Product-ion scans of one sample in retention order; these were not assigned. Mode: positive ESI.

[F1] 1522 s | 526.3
524.3 [416]
498.3 [379]
484.0 [371]
475.8 [303]
463.9 [303]
461.6 [401]
455.4 [401]
448.8 [310]
444.2 [303]
427.9 [424]
413.3 [272]
400.8 [386]
389.5 [288]
364.3 [363]
360.9 [303]
359.9 [288]
354.3 [265]
352.3 [356]
341.3 [439]
341.3 [250]
339.8 [250]
339.3 [999]
300.4 [348]
214.0 [325]
160.1 [356]
133.0 [303]
96.1 [333]
71.1 [409]

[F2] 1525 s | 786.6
786.7 [230]
786.6 [410]
784.9 [329]
784.6 [211]
784.6 [304]
784.5 [366]
760.9 [236]
705.2 [223]
690.2 [199]
672.7 [199]
672.5 [279]
669.4 [292]
663.2 [211]
659.7 [192]
622.9 [323]
604.1 [199]
575.3 [192]
574.3 [205]
572.3 [217]
562.3 [211]
557.1 [199]
521.2 [211]
395.2 [223]
235.8 [267]
197.1 [329]
185.1 [348]
184.1 [999]
91.6 [261]

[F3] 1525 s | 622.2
622.2 [999]
622.0 [304]
617.3 [272]
615.5 [336]
612.3 [256]
603.2 [256]
602.2 [240]
602.1 [280]
601.9 [416]
594.2 [232]
588.3 [280]
582.2 [368]
578.8 [296]
575.2 [336]
574.8 [304]
559.2 [264]
536.8 [264]
532.4 [352]
526.2 [288]
524.2 [368]
492.8 [344]
483.1 [288]
477.9 [288]
457.9 [431]
441.2 [360]
431.2 [264]
285.3 [384]
223.6 [416]

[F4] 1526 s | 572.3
572.3 [999]
570.2 [489]
556.3 [250]
555.5 [201]
554.3 [190]
554.3 [326]
553.2 [190]
552.3 [206]
552.3 [277]
547.3 [255]
543.0 [217]
542.8 [233]
536.2 [190]
530.5 [244]
520.7 [299]
479.3 [217]
468.6 [299]
464.4 [244]
449.8 [233]
438.2 [190]
420.8 [206]
411.2 [201]
407.4 [299]
390.8 [293]
386.8 [271]
366.9 [228]
222.1 [369]
191.2 [228]

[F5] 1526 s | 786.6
786.6 [147]
784.3 [138]
783.6 [175]
782.6 [147]
760.7 [193]
734.5 [138]
718.2 [143]
715.8 [180]
697.6 [221]
681.7 [157]
669.7 [203]
647.5 [226]
640.7 [166]
636.7 [138]
621.8 [180]
620.3 [138]
603.6 [161]
570.7 [262]
549.3 [170]
524.4 [166]
504.8 [166]
226.0 [134]
203.1 [157]
185.1 [216]
184.1 [999]
143.0 [166]
123.3 [235]
85.1 [138]

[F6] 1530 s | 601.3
601.3 [368]
564.0 [330]
531.7 [330]
530.3 [323]
523.8 [315]
458.9 [406]
458.5 [338]
439.3 [308]
435.8 [368]
376.2 [481]
331.2 [300]
319.2 [300]
318.8 [300]
303.1 [346]
301.2 [323]
300.5 [285]
299.1 [999]
270.6 [496]
263.6 [315]
258.1 [285]
250.4 [300]
247.2 [360]
225.1 [383]
216.3 [300]
188.1 [330]
164.0 [346]
161.6 [293]
92.8 [330]

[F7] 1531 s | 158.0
146.0 [280]
144.8 [363]
144.5 [312]
143.0 [293]
143.0 [299]
136.9 [255]
136.5 [89]
135.7 [95]
135.0 [649]
134.9 [216]
134.6 [76]
134.5 [420]
134.0 [999]
126.0 [318]
125.0 [426]
123.2 [267]
117.0 [153]
116.0 [560]
107.0 [522]
107.0 [293]
99.1 [115]
97.0 [337]
88.7 [191]

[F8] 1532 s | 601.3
601.3 [169]
594.5 [115]
594.2 [115]
580.5 [103]
575.2 [132]
554.7 [132]
540.9 [110]
503.8 [130]
428.8 [112]
390.9 [117]
342.3 [100]
339.3 [110]
334.1 [134]
303.1 [205]
301.1 [107]
300.1 [269]
299.1 [999]
286.1 [103]
285.1 [117]
255.1 [105]
224.1 [98]
212.1 [110]
211.1 [103]
154.1 [100]
130.0 [132]
129.2 [125]
118.0 [107]
113.5 [112]

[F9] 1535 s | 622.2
622.2 [291]
622.2 [298]
615.9 [410]
587.4 [251]
583.8 [265]
577.2 [278]
566.2 [304]
545.9 [232]
545.9 [331]
533.2 [232]
507.3 [258]
480.8 [357]
464.9 [298]
460.3 [238]
450.2 [258]
442.2 [225]
424.8 [225]
399.2 [410]
368.9 [298]
327.1 [304]
326.1 [271]
325.1 [999]
321.1 [410]
289.1 [311]
283.0 [344]
175.1 [251]
105.0 [265]
70.4 [337]

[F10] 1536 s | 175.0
175.0 [394]
175.0 [999]
174.7 [342]
173.1 [403]
172.0 [350]
162.0 [368]
157.0 [403]
156.0 [272]
154.9 [570]
154.5 [403]
153.0 [491]
150.7 [228]
150.1 [482]
147.0 [298]
143.0 [386]
139.0 [219]
139.0 [289]
138.7 [394]
134.9 [202]
133.0 [570]
132.0 [412]
112.1 [500]
103.2 [430]
101.0 [254]
96.0 [368]
61.9 [430]
54.7 [324]
46.0 [430]

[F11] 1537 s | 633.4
633.4 [999]
631.2 [269]
613.7 [281]
600.2 [257]
595.7 [341]
591.1 [287]
586.9 [305]
586.4 [293]
578.3 [293]
569.6 [305]
561.8 [299]
561.4 [299]
554.3 [263]
528.0 [251]
513.0 [251]
480.3 [251]
477.5 [311]
472.4 [269]
404.2 [257]
399.3 [245]
279.1 [395]
274.1 [257]
267.2 [263]
201.2 [329]
175.1 [293]
159.1 [263]
144.1 [305]
143.1 [251]

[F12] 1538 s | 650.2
650.4 [79]
648.3 [79]
647.9 [81]
634.7 [83]
624.7 [94]
621.7 [79]
616.2 [94]
604.5 [81]
573.3 [109]
572.7 [83]
572.3 [313]
570.2 [138]
557.3 [85]
557.2 [81]
556.3 [88]
556.2 [171]
555.2 [221]
554.3 [169]
554.2 [999]
552.2 [79]
545.3 [75]
513.1 [110]
499.3 [74]
498.1 [79]
480.8 [94]
419.8 [77]
388.8 [90]
99.1 [74]

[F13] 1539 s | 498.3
480.5 [138]
480.3 [336]
478.7 [131]
464.3 [279]
463.3 [198]
462.6 [124]
462.3 [999]
454.1 [153]
453.6 [131]
453.1 [131]
450.6 [150]
446.7 [136]
443.5 [122]
430.5 [134]
421.8 [124]
412.6 [129]
397.8 [124]
393.2 [119]
309.3 [122]
241.2 [143]
213.2 [134]
169.6 [119]
157.1 [176]
146.6 [129]
143.1 [122]
126.0 [224]
110.7 [131]
63.2 [138]

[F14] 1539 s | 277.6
277.6 [357]
276.1 [276]
275.6 [462]
269.1 [266]
268.6 [999]
259.6 [256]
252.6 [251]
251.0 [271]
250.6 [281]
243.6 [261]
243.5 [347]
240.1 [286]
234.9 [271]
233.6 [261]
227.6 [291]
213.9 [271]
195.9 [271]
194.0 [266]
192.6 [281]
185.9 [296]
182.0 [316]
181.0 [306]
179.6 [296]
172.1 [246]
131.6 [266]
129.1 [276]
107.8 [246]
51.1 [291]

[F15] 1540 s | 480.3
480.3 [307]
480.3 [343]
477.7 [331]
467.8 [301]
462.3 [999]
460.6 [319]
444.2 [296]
434.5 [355]
433.1 [278]
432.2 [296]
419.0 [248]
414.7 [266]
412.1 [254]
405.6 [260]
403.0 [254]
365.3 [266]
354.2 [266]
337.3 [396]
334.1 [278]
319.2 [266]
314.6 [260]
299.6 [248]
276.8 [266]
241.2 [343]
214.2 [248]
209.1 [284]
137.1 [266]
128.0 [272]

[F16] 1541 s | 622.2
622.2 [739]
619.7 [209]
605.7 [260]
605.2 [256]
589.3 [218]
584.2 [235]
578.2 [209]
577.2 [201]
576.2 [999]
573.7 [265]
570.0 [222]
560.3 [196]
560.2 [239]
559.2 [209]
556.6 [265]
556.3 [243]
554.2 [252]
550.6 [218]
542.2 [205]
532.0 [278]
514.1 [248]
497.1 [226]
491.5 [286]
402.5 [239]
392.3 [260]
322.1 [239]
151.7 [226]
123.1 [205]

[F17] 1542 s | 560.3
560.4 [19]
560.3 [999]
560.2 [18]
560.0 [22]
558.7 [31]
558.4 [20]
558.2 [106]
557.8 [65]
557.2 [117]
556.8 [20]
555.2 [28]
554.2 [56]
547.2 [23]
539.3 [18]
539.2 [20]
536.3 [19]
536.2 [21]
527.2 [21]
523.2 [19]
522.2 [31]
516.2 [21]
507.2 [20]
506.2 [28]
490.1 [19]
486.2 [21]
456.9 [33]
389.4 [20]
137.2 [21]

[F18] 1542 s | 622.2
622.2 [999]
605.7 [222]
600.2 [204]
594.3 [305]
594.2 [204]
588.7 [227]
581.2 [231]
577.2 [273]
576.2 [920]
572.7 [208]
572.3 [227]
564.7 [231]
560.3 [268]
560.2 [472]
559.2 [231]
558.2 [883]
555.2 [199]
554.2 [439]
547.2 [217]
546.3 [245]
521.2 [213]
519.2 [259]
505.4 [227]
476.1 [213]
468.8 [245]
452.6 [199]
413.6 [240]
250.9 [194]

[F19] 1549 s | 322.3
322.3 [999]
322.1 [146]
318.1 [129]
308.6 [124]
307.6 [127]
307.1 [135]
298.6 [115]
295.0 [121]
286.6 [149]
283.3 [110]
281.1 [115]
280.1 [127]
278.6 [138]
277.6 [110]
273.1 [132]
269.6 [115]
259.6 [115]
251.6 [115]
251.1 [129]
222.6 [166]
166.0 [132]
147.1 [135]
141.1 [104]
137.4 [101]
116.4 [191]
105.1 [166]
87.6 [129]
50.5 [110]

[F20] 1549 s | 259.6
258.0 [541]
257.3 [666]
257.3 [653]
253.0 [472]
252.6 [750]
245.1 [611]
244.9 [541]
243.1 [555]
241.0 [458]
234.9 [985]
234.5 [527]
234.1 [653]
212.9 [444]
208.1 [624]
206.6 [999]
201.6 [417]
198.9 [514]
198.7 [653]
192.1 [860]
190.4 [653]
179.9 [639]
172.9 [514]
168.0 [639]
160.9 [763]
133.0 [833]
108.5 [389]
103.1 [402]
58.2 [486]

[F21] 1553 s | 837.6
837.6 [987]
833.9 [321]
833.4 [279]
815.9 [279]
786.9 [321]
777.1 [333]
686.7 [394]
674.2 [327]
631.2 [309]
561.3 [279]
554.3 [272]
539.3 [811]
538.3 [484]
538.3 [999]
520.3 [684]
503.3 [660]
502.3 [884]
486.0 [285]
485.2 [545]
484.3 [672]
481.3 [321]
413.3 [811]
396.3 [515]
395.3 [327]
342.0 [297]
319.2 [266]
300.3 [309]
282.3 [309]

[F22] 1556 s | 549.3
549.2 [256]
547.3 [329]
546.8 [280]
543.2 [234]
540.2 [310]
538.3 [574]
537.2 [253]
536.2 [999]
522.3 [314]
520.3 [505]
519.7 [321]
519.3 [272]
519.3 [333]
519.2 [352]
518.2 [459]
511.2 [352]
510.8 [605]
510.2 [719]
501.7 [329]
501.2 [471]
500.2 [704]
492.7 [237]
484.3 [341]
413.3 [371]
359.2 [299]
337.3 [272]
250.2 [302]
148.0 [765]

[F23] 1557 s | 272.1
272.3 [999]
272.1 [281]
269.6 [233]
268.6 [209]
261.6 [433]
260.6 [238]
257.3 [252]
251.4 [233]
231.4 [224]
230.0 [252]
228.1 [228]
227.6 [243]
227.0 [262]
221.1 [233]
220.6 [276]
218.1 [219]
217.1 [309]
192.6 [281]
186.1 [252]
174.9 [252]
172.1 [214]
167.9 [247]
165.0 [228]
141.9 [228]
130.0 [309]
106.1 [205]
105.1 [252]
61.2 [209]

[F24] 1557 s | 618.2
607.4 [58]
605.7 [57]
605.2 [67]
599.2 [65]
598.2 [59]
582.7 [54]
582.2 [89]
577.2 [58]
576.2 [138]
573.7 [57]
573.5 [55]
565.8 [64]
560.3 [98]
558.2 [57]
556.2 [63]
555.2 [59]
554.2 [103]
549.7 [53]
539.2 [63]
502.3 [57]
345.1 [59]
323.3 [75]
322.3 [999]
322.1 [67]
321.2 [71]
295.5 [57]
239.1 [73]
166.3 [61]

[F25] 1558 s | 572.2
572.2 [339]
570.2 [648]
563.2 [321]
556.2 [392]
555.7 [315]
555.2 [535]
554.8 [363]
554.2 [999]
552.2 [518]
538.2 [339]
535.2 [380]
534.3 [392]
534.2 [518]
530.3 [333]
524.8 [321]
518.2 [547]
517.2 [416]
516.2 [494]
515.2 [315]
512.4 [333]
501.0 [380]
500.2 [351]
357.1 [339]
337.3 [428]
312.1 [309]
298.3 [315]
268.6 [309]
264.0 [327]

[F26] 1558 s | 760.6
760.6 [513]
758.6 [227]
758.5 [349]
751.9 [280]
749.8 [275]
749.8 [254]
738.7 [243]
732.9 [291]
728.3 [233]
726.7 [217]
702.2 [291]
671.7 [243]
652.7 [222]
650.0 [264]
622.2 [291]
616.7 [206]
572.2 [222]
571.2 [211]
560.3 [217]
557.8 [227]
554.2 [291]
344.1 [285]
337.3 [233]
184.1 [999]
183.8 [275]
170.0 [248]
145.1 [248]
101.6 [333]

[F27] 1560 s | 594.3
591.3 [516]
582.2 [458]
563.2 [483]
562.3 [425]
556.3 [400]
555.2 [999]
554.2 [616]
552.2 [441]
551.0 [425]
549.8 [616]
546.2 [400]
539.3 [425]
538.8 [441]
538.3 [425]
536.2 [416]
532.5 [425]
511.7 [458]
488.7 [466]
478.9 [383]
468.1 [466]
425.3 [408]
399.3 [416]
340.1 [483]
337.2 [416]
309.1 [383]
286.0 [400]
219.2 [416]
204.0 [491]

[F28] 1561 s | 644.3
625.9 [318]
625.2 [246]
622.5 [220]
620.2 [215]
616.2 [230]
611.2 [215]
603.2 [236]
569.2 [271]
563.2 [256]
560.3 [215]
560.3 [348]
557.2 [225]
555.2 [476]
554.9 [220]
554.2 [999]
551.3 [236]
544.4 [246]
511.3 [236]
497.2 [241]
460.8 [271]
435.5 [277]
412.2 [282]
322.3 [210]
313.3 [277]
284.3 [220]
232.1 [215]
153.2 [328]
110.0 [302]

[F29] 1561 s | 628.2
625.3 [290]
625.2 [343]
612.2 [285]
599.9 [383]
598.9 [232]
592.9 [320]
592.2 [215]
578.2 [238]
574.7 [232]
572.3 [290]
563.7 [261]
562.3 [343]
561.3 [256]
560.3 [308]
560.3 [999]
559.3 [238]
559.2 [226]
557.3 [238]
555.5 [383]
547.2 [215]
540.2 [226]
538.3 [424]
429.2 [302]
428.7 [226]
424.2 [279]
396.2 [244]
166.1 [302]
131.1 [261]

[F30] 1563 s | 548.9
547.4 [353]
540.2 [250]
539.3 [207]
537.2 [304]
536.2 [300]
531.9 [211]
528.8 [200]
524.3 [319]
522.5 [211]
522.3 [215]
520.8 [369]
520.3 [238]
519.7 [234]
519.2 [204]
512.2 [215]
511.2 [573]
510.7 [999]
510.2 [592]
502.3 [211]
501.2 [254]
500.2 [361]
488.5 [250]
462.0 [200]
460.2 [254]
451.2 [196]
392.1 [211]
340.0 [207]
250.2 [453]

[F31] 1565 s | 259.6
259.3 [71]
258.0 [195]
256.1 [58]
256.0 [227]
244.9 [363]
242.0 [214]
239.0 [240]
237.9 [182]
235.0 [272]
234.9 [999]
234.4 [214]
216.9 [130]
216.8 [175]
213.1 [292]
210.5 [331]
203.5 [324]
202.9 [292]
198.9 [149]
187.2 [208]
185.1 [292]
172.9 [227]
159.1 [97]
151.5 [363]
141.1 [285]
135.2 [253]
133.1 [208]
119.8 [318]
81.9 [234]

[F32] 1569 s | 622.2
622.2 [825]
602.3 [241]
601.9 [268]
600.2 [215]
594.2 [362]
592.3 [295]
581.8 [235]
579.4 [309]
576.8 [248]
576.3 [288]
576.2 [999]
575.2 [221]
575.1 [215]
572.3 [248]
562.7 [261]
560.6 [382]
554.2 [248]
545.8 [221]
545.2 [215]
519.1 [215]
518.2 [309]
511.4 [208]
503.3 [282]
441.2 [282]
327.1 [282]
283.1 [355]
185.1 [215]
105.1 [275]

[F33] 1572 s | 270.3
270.3 [999]
261.6 [379]
258.4 [342]
254.9 [361]
254.0 [426]
243.9 [407]
233.1 [500]
230.9 [407]
230.8 [453]
229.0 [416]
227.6 [361]
227.0 [453]
226.6 [453]
226.1 [351]
225.9 [379]
219.1 [398]
214.9 [472]
212.5 [426]
206.9 [361]
199.0 [333]
194.9 [500]
169.1 [342]
161.4 [462]
158.2 [416]
157.0 [361]
155.1 [490]
147.1 [398]
136.9 [351]

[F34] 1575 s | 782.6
782.6 [451]
780.6 [548]
780.5 [207]
780.2 [200]
778.6 [200]
775.1 [237]
738.5 [252]
729.7 [289]
723.5 [303]
652.3 [178]
623.5 [200]
577.5 [207]
560.5 [237]
529.5 [289]
526.3 [222]
478.4 [355]
475.2 [207]
434.7 [348]
328.9 [229]
255.2 [274]
185.1 [185]
184.1 [999]
175.4 [385]
147.0 [289]
135.1 [318]
125.0 [215]
106.9 [348]
62.9 [289]

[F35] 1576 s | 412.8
412.8 [912]
402.8 [456]
402.6 [543]
393.1 [423]
392.8 [565]
391.1 [673]
388.9 [793]
382.1 [521]
372.8 [489]
370.9 [478]
370.5 [554]
362.2 [478]
360.6 [586]
358.2 [554]
353.6 [489]
352.9 [423]
343.2 [423]
341.8 [673]
339.2 [999]
322.2 [434]
321.2 [500]
312.1 [456]
221.9 [695]
213.0 [445]
145.1 [510]
121.1 [478]
97.4 [586]
95.1 [576]

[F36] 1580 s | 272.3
272.3 [999]
270.3 [112]
258.9 [145]
246.9 [117]
239.7 [117]
239.4 [131]
233.6 [117]
232.9 [126]
231.7 [150]
230.9 [107]
228.9 [121]
226.9 [112]
224.1 [112]
223.0 [126]
214.9 [107]
206.9 [105]
198.9 [109]
193.0 [109]
171.1 [105]
165.1 [105]
157.0 [124]
147.1 [112]
143.5 [128]
136.9 [140]
118.0 [140]
103.7 [117]
97.1 [114]
59.5 [105]

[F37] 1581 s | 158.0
152.0 [364]
148.0 [189]
147.0 [182]
143.0 [666]
140.0 [283]
135.0 [528]
134.5 [289]
134.0 [999]
126.0 [151]
125.0 [383]
124.5 [264]
120.0 [346]
118.0 [327]
117.0 [289]
116.5 [107]
116.0 [603]
112.0 [264]
107.0 [151]
97.0 [320]
97.0 [327]
75.6 [283]

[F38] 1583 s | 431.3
431.3 [991]
429.2 [328]
419.9 [393]
419.2 [377]
415.3 [344]
413.3 [999]
411.2 [287]
409.3 [328]
408.9 [573]
404.4 [549]
400.9 [303]
399.1 [426]
392.6 [360]
386.9 [295]
375.8 [385]
339.2 [360]
313.2 [287]
298.1 [319]
292.3 [442]
267.2 [401]
241.2 [450]
235.1 [295]
232.2 [442]
200.2 [401]
166.7 [442]
157.1 [279]
142.1 [352]
123.0 [360]

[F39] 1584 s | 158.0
155.1 [300]
148.9 [345]
144.0 [380]
143.0 [380]
143.0 [999]
138.0 [362]
135.9 [327]
135.0 [610]
134.9 [398]
134.6 [300]
134.0 [575]
126.0 [345]
125.5 [380]
125.0 [469]
125.0 [919]
120.9 [354]
118.0 [451]
117.0 [521]
116.7 [521]
116.0 [530]
112.0 [424]
107.0 [389]
102.7 [398]
99.5 [477]
98.0 [469]
98.0 [442]
94.4 [469]
56.2 [398]

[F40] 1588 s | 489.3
489.3 [999]
473.0 [221]
468.9 [199]
466.9 [172]
464.9 [298]
457.3 [176]
447.9 [172]
446.9 [330]
441.3 [190]
428.9 [344]
426.9 [221]
424.2 [244]
417.0 [212]
406.9 [226]
403.1 [172]
402.8 [181]
397.9 [185]
385.8 [240]
378.2 [181]
369.2 [235]
351.9 [181]
329.2 [199]
322.6 [199]
301.7 [181]
285.3 [194]
281.4 [172]
276.4 [185]
167.0 [235]

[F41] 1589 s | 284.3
282.3 [403]
275.9 [467]
271.4 [467]
269.9 [980]
263.6 [394]
263.0 [394]
262.7 [431]
261.4 [431]
260.9 [999]
258.9 [403]
253.1 [513]
251.9 [422]
251.0 [422]
243.6 [495]
239.6 [504]
237.9 [486]
237.2 [596]
231.1 [513]
230.9 [431]
223.1 [486]
217.0 [541]
206.9 [431]
198.9 [467]
191.9 [440]
177.1 [586]
157.1 [412]
142.1 [431]
78.3 [385]

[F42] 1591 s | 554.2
554.2 [999]
552.2 [255]
545.5 [328]
540.3 [321]
538.2 [583]
536.2 [365]
532.0 [277]
529.4 [510]
528.0 [299]
501.2 [292]
500.5 [416]
494.4 [277]
491.1 [299]
481.2 [262]
477.8 [321]
475.3 [248]
470.8 [314]
463.1 [262]
453.3 [270]
450.4 [284]
438.1 [430]
421.3 [328]
411.8 [262]
410.2 [328]
292.0 [328]
251.2 [277]
195.1 [328]
133.1 [321]

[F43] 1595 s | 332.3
332.4 [241]
332.3 [999]
332.3 [245]
330.2 [190]
330.2 [186]
319.0 [271]
311.9 [178]
300.1 [199]
299.9 [212]
298.9 [220]
297.9 [220]
294.9 [330]
294.4 [224]
293.8 [203]
291.6 [245]
286.1 [174]
284.3 [212]
272.9 [195]
270.1 [233]
249.9 [203]
244.9 [233]
240.9 [233]
237.9 [178]
222.7 [178]
207.9 [182]
201.0 [169]
193.0 [182]
118.1 [195]

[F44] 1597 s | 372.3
372.3 [999]
370.6 [225]
370.2 [229]
361.9 [238]
354.9 [362]
353.1 [243]
346.9 [225]
346.2 [252]
344.9 [229]
342.6 [225]
336.9 [280]
335.1 [220]
332.1 [215]
329.9 [247]
320.1 [344]
319.2 [252]
318.3 [247]
313.2 [445]
312.9 [238]
309.3 [252]
306.9 [220]
304.9 [215]
285.2 [252]
277.1 [215]
257.5 [211]
247.2 [238]
144.1 [225]
115.0 [229]

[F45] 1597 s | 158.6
158.6 [104]
158.6 [305]
156.1 [292]
151.4 [110]
147.6 [318]
147.1 [149]
146.0 [389]
145.5 [318]
143.5 [363]
143.0 [642]
137.0 [331]
135.0 [571]
134.5 [337]
134.0 [999]
126.0 [285]
125.0 [415]
125.0 [895]
124.5 [272]
120.9 [182]
120.0 [97]
119.9 [208]
116.9 [136]
116.5 [344]
116.0 [292]
108.0 [246]
107.0 [759]
107.0 [305]
100.9 [214]

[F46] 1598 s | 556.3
556.3 [250]
556.3 [375]
554.2 [999]
553.2 [219]
545.2 [450]
538.3 [393]
535.9 [219]
533.8 [456]
533.7 [312]
518.2 [269]
502.3 [225]
498.2 [275]
493.3 [287]
491.7 [275]
489.8 [256]
487.8 [300]
484.3 [287]
482.0 [275]
458.5 [343]
423.4 [287]
383.7 [237]
380.9 [312]
364.9 [225]
313.3 [231]
283.1 [237]
253.1 [250]
223.1 [275]
150.1 [325]

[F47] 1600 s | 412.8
412.8 [715]
401.3 [515]
392.8 [421]
386.7 [673]
386.6 [704]
385.1 [494]
382.1 [421]
375.1 [421]
362.2 [505]
358.1 [547]
356.2 [431]
352.3 [568]
348.4 [641]
343.4 [452]
342.2 [631]
341.6 [526]
339.3 [431]
339.2 [999]
337.6 [421]
336.9 [484]
327.9 [484]
323.0 [452]
321.2 [579]
319.2 [421]
301.1 [463]
268.1 [610]
214.9 [431]
163.0 [862]

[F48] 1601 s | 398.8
398.8 [680]
384.6 [652]
376.9 [999]
361.1 [680]
358.4 [695]
357.9 [984]
357.2 [724]
355.1 [652]
353.6 [724]
352.3 [941]
351.9 [652]
339.3 [666]
339.2 [709]
337.5 [709]
331.6 [622]
328.6 [869]
313.2 [680]
308.9 [782]
307.2 [652]
294.9 [637]
293.2 [680]
291.8 [912]
289.2 [652]
263.6 [652]
253.2 [724]
107.0 [724]
91.0 [825]
50.0 [652]

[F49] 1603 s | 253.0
253.0 [370]
251.2 [407]
237.1 [326]
235.1 [333]
235.0 [740]
232.1 [326]
217.9 [363]
216.9 [999]
216.1 [333]
212.9 [326]
212.9 [370]
198.0 [326]
197.0 [444]
193.9 [318]
186.6 [311]
182.0 [326]
178.9 [333]
173.0 [303]
169.9 [400]
168.9 [348]
158.9 [444]
158.6 [355]
156.9 [340]
150.1 [326]
149.0 [385]
145.9 [318]
121.0 [355]
102.0 [311]

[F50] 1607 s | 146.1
146.1 [417]
143.5 [331]
143.0 [999]
136.5 [318]
135.1 [284]
134.9 [318]
134.5 [278]
134.0 [860]
134.0 [238]
132.0 [238]
126.0 [298]
125.0 [278]
124.0 [496]
122.0 [344]
122.0 [609]
117.0 [251]
116.0 [258]
115.5 [337]
109.1 [318]
108.6 [258]
107.0 [364]
104.0 [814]
96.1 [291]
89.0 [311]
87.9 [377]
86.7 [258]
74.6 [265]
57.4 [337]

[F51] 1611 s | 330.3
330.3 [999]
324.6 [227]
322.2 [252]
316.7 [252]
307.4 [252]
306.6 [206]
302.7 [206]
297.9 [216]
292.7 [247]
284.6 [201]
283.4 [190]
282.3 [221]
281.9 [242]
280.9 [278]
279.9 [211]
276.9 [206]
264.2 [196]
263.1 [232]
262.9 [201]
239.9 [309]
228.6 [304]
214.9 [232]
198.1 [206]
140.7 [221]
136.9 [263]
125.3 [263]
118.9 [242]
108.7 [258]

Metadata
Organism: Mus musculus
Instrument: maXis
Run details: material: intestine
Data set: Autism MIA mouse model 20140808
MassIVE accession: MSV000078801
